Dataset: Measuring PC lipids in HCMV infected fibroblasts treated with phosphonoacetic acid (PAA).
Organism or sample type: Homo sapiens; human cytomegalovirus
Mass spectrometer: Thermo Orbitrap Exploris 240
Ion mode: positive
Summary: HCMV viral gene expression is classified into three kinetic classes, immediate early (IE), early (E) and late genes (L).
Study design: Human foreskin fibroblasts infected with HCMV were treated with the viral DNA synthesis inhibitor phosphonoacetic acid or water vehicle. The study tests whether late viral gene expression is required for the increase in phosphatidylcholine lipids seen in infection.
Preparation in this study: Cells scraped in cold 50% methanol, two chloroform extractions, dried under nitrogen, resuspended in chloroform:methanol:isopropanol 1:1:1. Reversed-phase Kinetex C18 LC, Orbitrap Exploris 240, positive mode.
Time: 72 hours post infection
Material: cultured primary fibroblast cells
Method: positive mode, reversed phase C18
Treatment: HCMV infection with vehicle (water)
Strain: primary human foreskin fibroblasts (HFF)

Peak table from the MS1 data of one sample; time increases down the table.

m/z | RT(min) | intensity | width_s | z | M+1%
446.8877 | 13.07 | 1.9e5 | 35 | - | -
1018.7882 | 13.07 | 1.5e5 | 4 | - | -
736.6970 | 13.07 | 1.2e5 | 5 | - | -
536.1653 | 13.07 | 8.7e4 | 52 | - | -
244.2272 | 13.07 | 8.4e4 | 12 | - | -
974.9106 | 13.09 | 8.2e5 | 7 | 1 | 76
988.9264 | 13.09 | 5.4e5 | 8 | 1 | 74
937.8194 | 13.09 | 2.6e5 | 7 | 1 | 61
422.3265 | 13.09 | 9.4e4 | 16 | - | -
738.5495 | 13.09 | 6.9e4 | 16 | - | -
1002.9417 | 13.11 | 5.4e5 | 8 | 1 | 83
953.7934 | 13.12 | 1.2e5 | 7 | - | -
217.1071 | 13.12 | 8.4e4 | 20 | - | -
838.8214 | 13.14 | 2.3e5 | 5 | 1 | 70
922.9145 | 13.14 | 2.0e5 | 6 | - | -
909.9033 | 13.14 | 1.3e5 | 5 | - | -
816.7589 | 13.15 | 5.8e5 | 6 | 1 | 51
804.5464 | 13.15 | 5.1e5 | 338 | - | -
858.8059 | 13.15 | 4.8e5 | 6 | 1 | 62
1042.9736 | 13.15 | 4.1e5 | 9 | 1 | 77
830.7748 | 13.15 | 2.8e5 | 6 | 1 | 62
845.7941 | 13.15 | 2.3e5 | 7 | - | -
844.7894 | 13.15 | 2.3e5 | 8 | - | -
779.6672 | 13.15 | 2.2e5 | 5 | 1 | 57
908.8990 | 13.15 | 1.1e5 | 7 | - | -
1000.9257 | 13.17 | 3.8e5 | 8 | 1 | 56
1028.9570 | 13.17 | 2.8e5 | 9 | 1 | 67
767.5839 | 13.17 | 1.4e5 | 146 | - | -
880.8698 | 13.17 | 1.3e5 | 5 | - | -
703.6359 | 13.19 | 1.8e5 | 5 | 1 | 56
782.7695 | 13.19 | 1.8e5 | 8 | - | -
963.8354 | 13.19 | 1.3e5 | 9 | - | -
533.4392 | 13.19 | 9.4e4 | 23 | - | -
914.8534 | 13.19 | 8.6e4 | 6 | - | -
236.1726 | 13.19 | 8.4e4 | 23 | - | -
614.5350 | 13.19 | 7.6e4 | 12 | - | -
864.8377 | 13.20 | 5.2e5 | 6 | 1 | 62
948.9314 | 13.20 | 3.1e5 | 6 | 1 | 46
906.8850 | 13.20 | 2.5e5 | 6 | 1 | 55
920.9012 | 13.20 | 1.8e5 | 5 | 1 | 47
